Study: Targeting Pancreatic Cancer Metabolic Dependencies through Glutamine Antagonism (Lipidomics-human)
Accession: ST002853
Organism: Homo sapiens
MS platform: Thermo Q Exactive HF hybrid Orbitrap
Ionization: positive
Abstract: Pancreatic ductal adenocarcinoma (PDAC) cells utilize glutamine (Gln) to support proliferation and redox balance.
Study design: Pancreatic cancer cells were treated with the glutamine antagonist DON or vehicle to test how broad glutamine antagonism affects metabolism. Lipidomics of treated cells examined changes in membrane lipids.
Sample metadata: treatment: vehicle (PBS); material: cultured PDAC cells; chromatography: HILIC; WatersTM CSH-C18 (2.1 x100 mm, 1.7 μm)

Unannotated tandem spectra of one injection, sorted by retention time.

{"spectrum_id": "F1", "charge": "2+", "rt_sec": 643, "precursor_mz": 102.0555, "mz": [56.0504, 57.0343, 58.0661, 74.0972, 77.7255, 77.7358, 77.7459, 77.7514, 77.7570, 77.7616, 77.7657, 77.7697, 77.7777, 77.7825, 77.7907, 84.0452, 93.4704, 102.0554], "i": [1.00, 0.02, 0.03, 0.03, 0.03, 0.06, 0.07, 0.02, 0.03, 0.02, 0.03, 0.09, 0.04, 0.06, 0.02, 0.05, 0.02, 0.11]}

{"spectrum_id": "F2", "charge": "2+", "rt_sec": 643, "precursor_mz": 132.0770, "mz": [77.7359, 77.7455, 77.7509, 77.7605, 77.7731, 86.0606, 90.0557, 93.4726, 98.8502, 121.4320, 121.4516, 121.4607, 121.4803, 121.5002, 121.5224, 121.5469, 132.0769, 146.5535], "i": [0.38, 0.32, 0.47, 0.30, 0.65, 0.17, 1.00, 0.17, 0.17, 0.16, 0.19, 0.19, 0.74, 0.67, 0.94, 0.34, 0.69, 0.17]}

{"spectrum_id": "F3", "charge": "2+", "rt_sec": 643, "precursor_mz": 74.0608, "mz": [56.0504, 57.0344, 57.0455, 61.4147, 63.0785, 74.0609, 77.7244, 77.7344, 77.7441, 77.7497, 77.7588, 77.7669, 77.7717, 77.7791, 77.7842, 77.7916, 77.7998, 84.6921], "i": [1.00, 0.48, 0.06, 0.02, 0.02, 0.78, 0.05, 0.06, 0.07, 0.10, 0.04, 0.05, 0.12, 0.04, 0.06, 0.03, 0.03, 0.03]}

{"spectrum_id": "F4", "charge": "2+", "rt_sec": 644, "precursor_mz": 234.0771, "mz": [77.7349, 77.7470, 77.7686, 77.7779, 77.7836, 112.0739, 121.4475, 121.4583, 121.4710, 121.4817, 121.4951, 121.5123, 121.5240, 121.5424, 144.9931, 213.4586, 213.4822, 234.0771], "i": [0.13, 0.21, 0.17, 0.13, 0.15, 0.21, 0.08, 0.13, 0.11, 0.16, 0.08, 0.17, 0.25, 0.11, 0.81, 0.09, 0.09, 1.00]}

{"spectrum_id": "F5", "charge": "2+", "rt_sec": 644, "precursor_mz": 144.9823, "mz": [62.9297, 77.7277, 77.7349, 77.7403, 77.7471, 77.7640, 77.7691, 77.7782, 77.7837, 121.4370, 121.4523, 121.4615, 121.4752, 121.4989, 121.5182, 121.5358, 121.5465, 121.9661], "i": [0.30, 0.23, 0.50, 0.37, 0.92, 0.24, 0.73, 0.56, 0.33, 0.25, 0.41, 0.34, 1.00, 0.78, 0.84, 0.48, 0.27, 0.47]}

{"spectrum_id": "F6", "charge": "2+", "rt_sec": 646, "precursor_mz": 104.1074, "mz": [58.0662, 60.0816, 77.7245, 77.7293, 77.7354, 77.7403, 77.7515, 77.7707, 77.7762, 77.7844, 104.1075, 121.4352, 121.4573, 121.4782, 121.4995, 121.5091, 121.5269, 121.5431], "i": [0.03, 0.29, 0.04, 0.03, 0.04, 0.05, 0.07, 0.14, 0.04, 0.09, 1.00, 0.03, 0.09, 0.14, 0.10, 0.03, 0.12, 0.05]}

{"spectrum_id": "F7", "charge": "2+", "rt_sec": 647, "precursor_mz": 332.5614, "mz": [77.7350, 77.7477, 77.7702, 77.7800, 80.0503, 97.0290, 121.4538, 121.4783, 121.5101, 121.5228, 121.5417, 123.0555, 136.0618, 210.8666, 301.8031, 348.0697, 428.0351, 485.9730], "i": [0.08, 0.13, 0.14, 0.07, 0.07, 0.11, 0.07, 0.14, 0.10, 0.14, 0.07, 1.00, 0.73, 0.09, 0.05, 0.08, 0.15, 0.05]}

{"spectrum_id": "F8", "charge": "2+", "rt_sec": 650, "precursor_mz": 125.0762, "mz": [60.0575, 77.7244, 77.7354, 77.7506, 77.7611, 77.7691, 77.7746, 77.7819, 78.0680, 98.9844, 107.0655, 121.4353, 121.4569, 121.4782, 121.4977, 121.5084, 121.5228, 121.5492], "i": [0.71, 0.14, 0.15, 0.37, 0.19, 0.29, 0.21, 0.33, 1.00, 0.12, 0.28, 0.14, 0.26, 0.56, 0.41, 0.16, 0.58, 0.14]}

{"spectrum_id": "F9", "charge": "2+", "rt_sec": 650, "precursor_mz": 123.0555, "mz": [77.7392, 77.7491, 77.7596, 77.7671, 77.7724, 77.7851, 78.0342, 80.0502, 81.1877, 93.4757, 96.0449, 106.0292, 121.4593, 121.4787, 121.5005, 121.5250, 121.5491, 123.0556], "i": [0.10, 0.18, 0.06, 0.06, 0.18, 0.06, 0.04, 0.34, 0.03, 0.04, 0.11, 0.04, 0.07, 0.21, 0.16, 0.19, 0.06, 1.00]}

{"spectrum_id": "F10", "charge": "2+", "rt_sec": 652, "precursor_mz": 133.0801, "mz": [77.7242, 77.7401, 77.7495, 77.7608, 77.7732, 77.7859, 77.7941, 90.0555, 91.0588, 121.4352, 121.4547, 121.4737, 121.4850, 121.5052, 121.5192, 121.5300, 121.5445, 133.0803], "i": [0.24, 0.30, 0.79, 0.24, 0.76, 0.28, 0.19, 0.74, 1.00, 0.19, 0.41, 0.63, 0.48, 0.46, 0.69, 0.29, 0.41, 0.57]}

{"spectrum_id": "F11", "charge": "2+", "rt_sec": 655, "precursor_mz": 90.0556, "mz": [50.7900, 72.0814, 77.6091, 77.7227, 77.7273, 77.7338, 77.7385, 77.7484, 77.7548, 77.7595, 77.7641, 77.7729, 77.7773, 77.7807, 77.7940, 90.0551, 94.2854], "i": [0.19, 0.68, 0.18, 0.18, 0.23, 0.33, 0.60, 1.00, 0.24, 0.36, 0.26, 0.81, 0.18, 0.52, 0.25, 0.36, 0.21]}

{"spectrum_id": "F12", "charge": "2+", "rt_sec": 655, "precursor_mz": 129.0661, "mz": [56.0503, 77.7227, 77.7270, 77.7376, 77.7472, 77.7708, 77.7826, 83.0611, 84.0813, 112.1124, 121.4351, 121.4555, 121.4742, 121.4944, 121.5041, 121.5183, 121.5431, 129.0662], "i": [0.05, 0.05, 0.07, 0.15, 0.22, 0.22, 0.18, 1.00, 0.08, 0.14, 0.07, 0.13, 0.23, 0.09, 0.09, 0.24, 0.15, 0.17]}

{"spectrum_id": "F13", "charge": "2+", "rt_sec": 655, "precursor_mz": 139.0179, "mz": [77.7274, 77.7366, 77.7455, 77.7511, 77.7558, 77.7673, 77.7726, 77.7792, 77.7843, 93.4711, 121.4317, 121.4506, 121.4600, 121.4787, 121.4967, 121.5060, 121.5200, 121.5435], "i": [0.24, 0.50, 0.59, 0.31, 0.19, 0.34, 0.45, 0.39, 0.34, 0.21, 0.24, 0.30, 0.32, 0.89, 0.49, 0.22, 1.00, 0.39]}

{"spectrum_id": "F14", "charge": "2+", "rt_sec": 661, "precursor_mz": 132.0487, "mz": [53.9876, 75.8190, 77.7248, 77.7393, 77.7489, 77.7594, 77.7716, 77.7847, 77.8054, 87.0561, 90.0557, 114.0667, 121.4497, 121.4582, 121.4782, 121.4967, 121.5226, 121.5467], "i": [0.02, 0.02, 0.02, 0.04, 0.09, 0.03, 0.09, 0.05, 0.02, 0.07, 1.00, 0.05, 0.02, 0.04, 0.10, 0.06, 0.11, 0.06]}

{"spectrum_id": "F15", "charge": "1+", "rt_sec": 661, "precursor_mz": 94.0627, "mz": [53.9884, 77.7267, 77.7365, 77.7412, 77.7471, 77.7521, 77.7576, 77.7625, 77.7670, 77.7701, 77.7755, 77.7837, 77.7879, 77.8178, 84.5750, 94.0658], "i": [0.10, 0.13, 0.26, 0.18, 0.20, 0.29, 0.10, 0.19, 0.11, 0.34, 0.20, 0.43, 0.12, 0.11, 0.09, 1.00]}

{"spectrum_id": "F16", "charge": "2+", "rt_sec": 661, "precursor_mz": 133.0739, "mz": [77.7244, 77.7337, 77.7388, 77.7491, 77.7707, 77.7838, 77.7913, 90.0557, 91.0588, 93.4754, 121.4561, 121.4747, 121.4942, 121.5045, 121.5183, 121.5425, 121.5674, 150.3984], "i": [0.14, 0.17, 0.10, 0.39, 0.39, 0.22, 0.08, 0.53, 1.00, 0.10, 0.22, 0.43, 0.20, 0.12, 0.42, 0.26, 0.07, 0.08]}

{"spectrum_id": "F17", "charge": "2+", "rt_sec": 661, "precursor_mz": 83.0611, "mz": [56.0504, 73.1723, 77.7279, 77.7372, 77.7425, 77.7518, 77.7609, 77.7727, 77.7844, 83.0611, 86.9630], "i": [0.39, 0.04, 0.06, 0.10, 0.05, 0.17, 0.08, 0.22, 0.13, 1.00, 0.04]}

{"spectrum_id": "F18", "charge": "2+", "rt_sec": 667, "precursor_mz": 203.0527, "mz": [58.0660, 72.0816, 77.7375, 77.7490, 77.7695, 77.7786, 77.7838, 84.0815, 112.1125, 121.4505, 121.4716, 121.4829, 121.4954, 121.5214, 121.5398, 129.1389, 203.0527, 213.5703], "i": [0.07, 0.04, 0.04, 0.06, 0.05, 0.02, 0.03, 0.34, 0.59, 0.02, 0.04, 0.03, 0.02, 0.07, 0.02, 1.00, 0.07, 0.03]}

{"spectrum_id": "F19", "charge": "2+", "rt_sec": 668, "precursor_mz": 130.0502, "mz": [77.7343, 77.7389, 77.7405, 77.7502, 77.7613, 77.7703, 77.7835, 84.0452, 84.0643, 121.4570, 121.4690, 121.4783, 121.4906, 121.4987, 121.5165, 121.5273, 121.5430, 130.0498], "i": [0.08, 0.08, 0.09, 0.19, 0.09, 0.30, 0.13, 1.00, 0.38, 0.16, 0.11, 0.30, 0.10, 0.26, 0.23, 0.11, 0.11, 0.17]}

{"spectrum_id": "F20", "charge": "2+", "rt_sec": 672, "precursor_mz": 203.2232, "mz": [58.0660, 72.0815, 77.7378, 77.7456, 77.7517, 77.7691, 77.7758, 84.0815, 112.1125, 121.4560, 121.4815, 121.4961, 121.5089, 121.5167, 121.5289, 129.1388, 203.2231, 213.5687], "i": [0.07, 0.02, 0.03, 0.03, 0.03, 0.04, 0.03, 0.36, 0.58, 0.03, 0.04, 0.03, 0.03, 0.03, 0.04, 1.00, 0.19, 0.03]}

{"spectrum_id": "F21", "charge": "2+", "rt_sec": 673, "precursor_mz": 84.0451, "mz": [54.8053, 56.0504, 56.2414, 68.8033, 77.6863, 77.7259, 77.7347, 77.7399, 77.7484, 77.7651, 77.7694, 77.7765, 77.7810, 77.7879, 77.7929, 84.0451, 93.4732], "i": [0.03, 0.53, 0.03, 0.03, 0.03, 0.07, 0.09, 0.06, 0.19, 0.04, 0.14, 0.07, 0.10, 0.04, 0.05, 1.00, 0.04]}

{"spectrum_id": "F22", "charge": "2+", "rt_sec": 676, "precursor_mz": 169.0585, "mz": [77.7398, 77.7494, 77.7607, 77.7685, 77.7738, 77.7812, 77.7949, 121.4353, 121.4561, 121.4761, 121.4970, 121.5071, 121.5133, 121.5232, 121.5379, 121.5481, 151.0481, 152.0322], "i": [0.48, 0.94, 0.33, 0.25, 0.67, 0.34, 0.23, 0.27, 0.48, 0.82, 0.48, 0.32, 0.51, 0.97, 0.33, 0.45, 1.00, 0.32]}

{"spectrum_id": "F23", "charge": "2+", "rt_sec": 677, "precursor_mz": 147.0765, "mz": [77.7270, 77.7393, 77.7455, 77.7510, 77.7663, 77.7727, 77.7768, 77.7818, 77.7904, 84.0451, 121.4511, 121.4729, 121.4965, 121.5139, 121.5257, 121.5336, 121.5433, 130.0502], "i": [0.07, 0.09, 0.11, 0.09, 0.11, 0.15, 0.07, 0.13, 0.07, 1.00, 0.06, 0.15, 0.14, 0.13, 0.15, 0.07, 0.12, 0.45]}

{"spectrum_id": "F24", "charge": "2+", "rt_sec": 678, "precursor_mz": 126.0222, "mz": [77.7347, 77.7397, 77.7457, 77.7511, 77.7666, 77.7710, 77.7798, 77.7850, 84.9277, 93.4746, 108.0119, 121.4537, 121.4753, 121.4993, 121.5149, 121.5258, 121.5423, 126.0223], "i": [0.10, 0.08, 0.16, 0.17, 0.12, 0.29, 0.13, 0.10, 0.10, 0.07, 0.59, 0.15, 0.32, 0.26, 0.16, 0.30, 0.13, 1.00]}

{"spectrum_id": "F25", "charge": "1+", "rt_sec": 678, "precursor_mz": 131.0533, "mz": [72.9810, 84.0450, 85.0484, 115.0339, 131.0537], "i": [0.05, 0.35, 1.00, 0.06, 0.27]}

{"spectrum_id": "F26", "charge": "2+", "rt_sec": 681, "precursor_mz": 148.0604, "mz": [77.7278, 77.7387, 77.7489, 77.7594, 77.7678, 77.7726, 77.7803, 77.7852, 84.0451, 85.0484, 121.4320, 121.4524, 121.4725, 121.4829, 121.5038, 121.5183, 121.5444, 131.0538], "i": [0.24, 0.42, 0.72, 0.30, 0.25, 0.80, 0.33, 0.24, 1.00, 0.56, 0.25, 0.32, 0.37, 0.50, 0.51, 0.49, 0.34, 0.52]}

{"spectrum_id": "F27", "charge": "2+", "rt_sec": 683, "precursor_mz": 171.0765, "mz": [77.7272, 77.7372, 77.7466, 77.7519, 77.7739, 77.7806, 77.7858, 84.0451, 108.0816, 121.4572, 121.4750, 121.4861, 121.5049, 121.5184, 121.5289, 121.5418, 121.5519, 130.0502], "i": [0.18, 0.29, 0.18, 0.36, 0.40, 0.21, 0.20, 0.89, 0.18, 0.25, 0.41, 0.28, 0.32, 0.23, 0.31, 0.31, 0.20, 1.00]}

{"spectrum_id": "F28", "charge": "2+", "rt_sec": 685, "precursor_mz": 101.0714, "mz": [56.0503, 61.8276, 62.1633, 68.7254, 77.7236, 77.7287, 77.7368, 77.7503, 77.7544, 77.7695, 77.7802, 77.7852, 77.7896, 77.8033, 84.0451, 93.4713], "i": [0.48, 0.03, 0.03, 0.03, 0.05, 0.06, 0.14, 0.13, 0.06, 0.18, 0.11, 0.08, 0.04, 0.03, 1.00, 0.04]}

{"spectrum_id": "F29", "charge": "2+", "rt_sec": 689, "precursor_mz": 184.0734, "mz": [60.0815, 71.0736, 77.7373, 77.7483, 77.7677, 77.7762, 77.7811, 86.0971, 98.9848, 121.4480, 121.4684, 121.4798, 121.5009, 121.5070, 121.5176, 121.5337, 125.0000, 184.0734], "i": [0.07, 0.06, 0.04, 0.06, 0.04, 0.06, 0.04, 0.29, 0.15, 0.03, 0.05, 0.05, 0.04, 0.06, 0.07, 0.04, 0.25, 1.00]}

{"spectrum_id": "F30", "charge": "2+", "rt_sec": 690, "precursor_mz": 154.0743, "mz": [60.0575, 77.7263, 77.7371, 77.7477, 77.7658, 77.7704, 77.7789, 89.0555, 107.0659, 121.4487, 121.4581, 121.4785, 121.4987, 121.5139, 121.5250, 121.5407, 136.0641, 154.0746], "i": [0.11, 0.05, 0.08, 0.14, 0.05, 0.15, 0.06, 1.00, 0.26, 0.04, 0.06, 0.15, 0.14, 0.07, 0.11, 0.05, 0.26, 0.10]}
